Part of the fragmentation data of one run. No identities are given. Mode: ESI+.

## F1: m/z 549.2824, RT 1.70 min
Mass, Intensity
549.283, 1000
532.181, 22
531.452, 22
531.416, 11
513.342, 26
504.243, 11
493.226, 11
493.209, 22
489.321, 19
467.408, 15
437.191, 63
435.161, 20
415.208, 17
297.129, 13
295.126, 14
235.151, 13
133.063, 25
59.062, 107

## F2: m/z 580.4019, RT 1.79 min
Mass, Intensity
580.394, 540
522.353, 1000
504.342, 60
184.073, 147

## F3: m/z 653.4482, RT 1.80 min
Mass, Intensity
617.170, 31
616.174, 98
593.158, 35
522.347, 31
349.210, 1000

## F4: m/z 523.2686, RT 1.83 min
Mass, Intensity
523.265, 42
505.347, 552
340.293, 48
185.076, 296
184.073, 1000
124.999, 61
105.111, 46
104.107, 209

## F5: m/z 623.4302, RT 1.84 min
Mass, Intensity
563.400, 56
524.361, 66
522.351, 205
343.194, 1000
342.191, 46
184.075, 110
104.108, 33

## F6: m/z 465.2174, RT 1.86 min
Mass, Intensity
465.222, 260
448.355, 120
447.343, 39
430.344, 42
331.146, 523
313.130, 66
299.119, 84
281.111, 91
237.163, 228
235.148, 1000
225.063, 55
223.149, 114
220.125, 279
197.072, 92
167.064, 31
131.088, 39
119.087, 82

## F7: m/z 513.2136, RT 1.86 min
Mass, Intensity
513.214, 347
457.151, 1000

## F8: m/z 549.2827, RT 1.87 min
Mass, Intensity
549.282, 1000
532.277, 304
531.446, 16
531.357, 21
490.241, 31
437.195, 45
435.169, 40
398.203, 28
397.199, 14
264.131, 14
263.129, 19
185.077, 19
184.074, 59
133.063, 20
120.089, 24
119.086, 58
59.064, 108

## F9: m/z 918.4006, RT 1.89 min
Mass, Intensity
918.396, 1000
656.165, 81
638.158, 793
594.168, 101
521.140, 53

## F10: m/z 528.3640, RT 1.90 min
Mass, Intensity
528.360, 1000
511.410, 200
511.324, 117
511.201, 46
493.389, 46
487.196, 355
475.383, 72
469.284, 358
339.290, 45
329.205, 365
328.203, 351
327.199, 176
239.146, 57
178.114, 43
177.112, 53
134.092, 67
133.085, 110
89.063, 72

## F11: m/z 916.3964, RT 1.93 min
Mass, Intensity
916.383, 1000
674.230, 21
654.156, 33
646.436, 36
636.155, 496
617.177, 331
616.178, 316
616.133, 17
615.182, 15
614.165, 20
592.182, 38
592.157, 30
575.428, 19
532.336, 64
519.129, 39
426.345, 35
235.147, 19
133.086, 30

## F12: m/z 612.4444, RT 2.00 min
Mass, Intensity
612.442, 227
595.489, 545
577.479, 1000
559.467, 345
541.457, 58
523.462, 37
511.368, 41
510.360, 38
447.392, 41
435.342, 156
429.372, 32
421.358, 37
405.373, 97
391.356, 130
375.361, 81
373.341, 33
279.232, 45
185.117, 45

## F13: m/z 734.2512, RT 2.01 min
Mass, Intensity
734.251, 81
674.227, 227
638.157, 103
616.175, 1000

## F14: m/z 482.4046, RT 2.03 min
Mass, Intensity
482.400, 1000
465.377, 287
283.174, 842
239.147, 33
195.122, 27
177.111, 121
133.086, 205
104.107, 35
89.061, 129

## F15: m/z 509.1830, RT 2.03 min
Mass, Intensity
509.185, 1000
492.224, 241
492.198, 23
453.118, 354
435.159, 73
397.063, 80
380.097, 65
379.095, 117
327.203, 48
323.037, 33
323.020, 25
321.027, 30
279.107, 78
223.051, 150
215.145, 28
184.067, 37
159.081, 50
147.116, 30

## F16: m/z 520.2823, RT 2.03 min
Mass, Intensity
520.280, 174
503.253, 1000
447.193, 345
369.183, 30
313.120, 219
283.108, 34
184.070, 45
171.117, 40

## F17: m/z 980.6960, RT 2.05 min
Mass, Intensity
980.687, 353
674.233, 41
616.174, 150
532.335, 1000
473.260, 74

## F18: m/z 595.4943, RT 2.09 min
Mass, Intensity
595.491, 693
578.478, 67
577.475, 1000
560.472, 675
559.468, 513
542.461, 118
535.339, 65
535.307, 65
535.185, 73
524.453, 72
508.376, 113
435.346, 172
405.369, 135
391.354, 222
375.357, 63
291.232, 63
279.230, 80
184.071, 119

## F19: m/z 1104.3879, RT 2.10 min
Mass, Intensity
1104.380, 1000
1048.329, 102
616.174, 582
615.186, 20
532.327, 20
531.271, 34
510.354, 73

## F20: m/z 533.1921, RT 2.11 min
Mass, Intensity
533.191, 640
474.266, 653
473.263, 126
382.182, 1000
328.292, 37
231.174, 307
175.112, 49
161.097, 114
119.085, 55
104.107, 49

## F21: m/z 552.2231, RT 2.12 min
Mass, Intensity
535.289, 36
535.192, 148
511.197, 1000
455.135, 495
384.184, 78
382.182, 43

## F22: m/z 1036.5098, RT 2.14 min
Mass, Intensity
1036.504, 406
548.299, 442
531.272, 1000
506.359, 40
411.177, 34
397.200, 62
119.086, 40

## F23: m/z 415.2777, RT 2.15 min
Mass, Intensity
415.279, 159
355.215, 239
313.206, 39
295.194, 1000

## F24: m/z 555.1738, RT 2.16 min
Mass, Intensity
555.173, 1000
404.165, 234

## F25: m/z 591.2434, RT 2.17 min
Mass, Intensity
591.242, 1000
574.445, 13
573.457, 20
556.439, 17
533.332, 24
533.305, 18
532.278, 34
531.156, 37
531.125, 25
513.327, 33
339.249, 103
289.145, 30
119.085, 16
60.065, 29
59.064, 323

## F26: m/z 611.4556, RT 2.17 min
Mass, Intensity
594.480, 52
576.470, 78
558.461, 45
553.257, 42
551.432, 916
355.216, 82
313.203, 40
295.194, 1000

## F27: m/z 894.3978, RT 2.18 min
Mass, Intensity
894.396, 1000
656.167, 105
638.157, 979
594.168, 143
521.139, 74

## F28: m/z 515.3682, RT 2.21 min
Mass, Intensity
515.368, 1000
498.439, 9
498.411, 13
480.412, 9
462.398, 10
456.306, 22
455.205, 8
453.184, 10
452.419, 14
434.417, 16
411.176, 25
395.244, 16
293.214, 10
291.193, 69
273.183, 159
265.178, 213
263.167, 9
247.166, 187

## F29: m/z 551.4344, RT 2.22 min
Mass, Intensity
551.435, 310
534.282, 128
534.194, 1000
383.187, 694
382.183, 231
295.193, 398
232.177, 105
231.173, 93
161.095, 41
119.085, 36

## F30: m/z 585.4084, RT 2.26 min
Mass, Intensity
585.405, 693
568.449, 322
567.418, 37
567.388, 41
550.451, 34
525.359, 32
465.325, 103
372.230, 1000
371.226, 825
328.203, 46
284.178, 37
221.140, 46
178.114, 66
177.111, 190
134.088, 98
133.085, 341
89.062, 166
59.064, 36

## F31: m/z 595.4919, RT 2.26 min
Mass, Intensity
595.488, 797
578.479, 91
577.480, 1000
560.473, 371
559.469, 530
542.463, 66
541.464, 50
535.369, 46
535.319, 38
535.188, 67
463.374, 70
435.341, 126
421.367, 38
405.371, 102
391.357, 155
375.361, 36
279.231, 85
277.215, 33

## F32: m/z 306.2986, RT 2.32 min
Mass, Intensity
306.301, 487
289.274, 880
289.243, 32
227.195, 38
219.177, 63
171.143, 34
107.071, 1000
89.061, 375
88.115, 34
57.074, 39

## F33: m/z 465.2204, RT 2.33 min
Mass, Intensity
465.220, 274
447.308, 39
405.216, 87
403.218, 41
391.293, 58
361.200, 176
331.146, 1000
313.129, 96
299.124, 47
281.107, 68
237.163, 193
235.147, 868
225.067, 43
223.145, 162
220.124, 404
208.124, 44
131.087, 43
119.086, 48

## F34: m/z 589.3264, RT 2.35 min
Mass, Intensity
589.326, 1000
531.273, 6
59.063, 110

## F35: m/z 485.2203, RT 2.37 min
Mass, Intensity
485.219, 1000
429.182, 22
429.155, 352
425.322, 44
373.094, 67
365.268, 77
365.248, 85
335.184, 26
335.163, 32
327.225, 79
324.323, 92
321.217, 111
305.233, 192
279.114, 93
271.206, 88
241.056, 27
223.048, 82
159.079, 26

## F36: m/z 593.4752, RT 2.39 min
Mass, Intensity
593.469, 1000
576.466, 183
575.462, 98
558.458, 201
557.446, 32
540.467, 24
540.446, 33
533.352, 43
522.451, 19
473.356, 13
462.374, 33
424.352, 12
404.360, 28
390.348, 17
389.342, 14
311.252, 40
279.236, 18
277.219, 19

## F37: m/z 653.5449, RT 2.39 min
Mass, Intensity
653.542, 1000
636.298, 62
615.160, 30
580.223, 35
371.224, 618
333.207, 65
59.064, 145

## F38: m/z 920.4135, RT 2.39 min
Mass, Intensity
920.411, 1000
656.169, 86
638.156, 798
594.167, 108
521.138, 57

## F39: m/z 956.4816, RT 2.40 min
Mass, Intensity
956.482, 163
674.227, 268
616.176, 1000

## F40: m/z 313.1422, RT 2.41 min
Mass, Intensity
313.141, 556
296.236, 44
296.148, 99
239.071, 79
220.126, 43
205.083, 358
149.023, 1000
91.056, 735

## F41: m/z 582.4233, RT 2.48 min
Mass, Intensity
582.421, 165
524.368, 1000
506.360, 65
184.073, 75

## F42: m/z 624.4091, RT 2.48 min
Mass, Intensity
624.410, 1000
607.482, 46
606.399, 83
571.452, 27
564.335, 27
562.316, 589
525.367, 479
524.367, 192
524.345, 26
520.264, 59
506.295, 158
504.306, 80
184.074, 50
104.107, 27
59.063, 112

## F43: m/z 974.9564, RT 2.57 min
Mass, Intensity
974.957, 596
966.441, 39
660.289, 71
659.285, 740
655.333, 36
654.330, 185
640.311, 34
639.311, 48
638.307, 153
637.304, 1000
581.241, 125

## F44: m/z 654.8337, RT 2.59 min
Mass, Intensity
638.307, 1000
637.303, 861
582.245, 319
581.242, 447
526.183, 72
525.179, 130
393.086, 44
337.024, 45

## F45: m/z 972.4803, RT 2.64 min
Mass, Intensity
972.475, 203
655.332, 33
654.329, 276
638.306, 139
637.303, 1000
581.240, 146

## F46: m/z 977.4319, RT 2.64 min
Mass, Intensity
977.433, 970
660.290, 66
659.284, 1000

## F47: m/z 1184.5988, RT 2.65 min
Mass, Intensity
1184.597, 471
654.330, 46
637.303, 164
548.298, 78
531.273, 1000
397.201, 57

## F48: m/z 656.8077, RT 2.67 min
Mass, Intensity
656.807, 122
654.331, 46
640.314, 325
639.310, 1000
638.305, 53
637.305, 357
616.176, 538
584.249, 89
583.249, 280
582.241, 52
581.246, 133
527.184, 61
526.188, 32
525.183, 55
338.031, 31

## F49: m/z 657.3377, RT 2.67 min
Mass, Intensity
657.336, 269
640.314, 1000
639.313, 31
638.305, 76
637.308, 70
616.174, 829
584.249, 259
583.247, 87
557.166, 32
528.188, 59
527.184, 37

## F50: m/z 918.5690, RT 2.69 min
Mass, Intensity
918.576, 821
637.304, 1000
616.176, 86
581.239, 279
553.262, 79
531.284, 39
531.257, 54
525.198, 90
387.196, 88

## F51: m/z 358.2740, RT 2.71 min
Mass, Intensity
358.277, 170
341.268, 124
341.094, 1000
285.182, 105
256.964, 171
229.122, 114
229.042, 40
177.127, 754
121.066, 119

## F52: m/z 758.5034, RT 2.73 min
Mass, Intensity
758.503, 1000
741.477, 918
427.266, 31
257.178, 31
184.074, 63

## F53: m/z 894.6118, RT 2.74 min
Mass, Intensity
894.600, 686
638.156, 226
617.182, 33
616.177, 112
554.249, 68
553.257, 334
548.305, 47
538.291, 151
537.278, 87
531.273, 200
433.153, 33
364.340, 1000
364.244, 34
347.316, 572
151.097, 278

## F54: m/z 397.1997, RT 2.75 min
Mass, Intensity
397.195, 1000
338.241, 24
337.297, 24
337.280, 16
263.128, 196
256.961, 34
135.078, 15
133.066, 167
119.086, 382

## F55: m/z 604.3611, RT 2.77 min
Mass, Intensity
604.360, 1000
587.470, 7
563.404, 10
546.371, 12
546.339, 6
544.375, 19
531.273, 138
487.258, 10
397.194, 10
324.279, 11
323.272, 11
307.115, 7
263.129, 18
119.085, 24
88.114, 7
74.099, 203

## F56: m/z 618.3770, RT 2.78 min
Mass, Intensity
618.373, 1000
559.167, 112
531.273, 103
500.153, 16
397.197, 15
119.086, 19
88.113, 372
88.077, 21

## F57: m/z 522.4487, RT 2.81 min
Mass, Intensity
505.423, 1000
504.410, 127
504.342, 124
487.410, 594
469.403, 692
468.392, 47
451.394, 101
407.309, 35
393.300, 43
391.354, 40
379.283, 35
357.290, 53
349.306, 37
345.277, 56
343.256, 35
251.196, 53
184.073, 281
104.107, 45

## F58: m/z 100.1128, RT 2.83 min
Mass, Intensity
100.114, 1000
83.088, 817
58.067, 37
55.058, 938
53.044, 41

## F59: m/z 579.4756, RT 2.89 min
Mass, Intensity
579.471, 1000
562.326, 34
561.485, 264
544.429, 55
543.473, 11
543.462, 61
534.279, 131
525.492, 43
520.306, 22
519.389, 43
519.248, 260
476.203, 41
458.193, 20
120.092, 31
119.089, 21
88.115, 18
59.064, 255

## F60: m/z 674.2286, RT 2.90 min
Mass, Intensity
674.223, 102
638.154, 39
616.173, 323
614.176, 1000
555.165, 52

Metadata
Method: positive mode
Run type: pooled QC
Project: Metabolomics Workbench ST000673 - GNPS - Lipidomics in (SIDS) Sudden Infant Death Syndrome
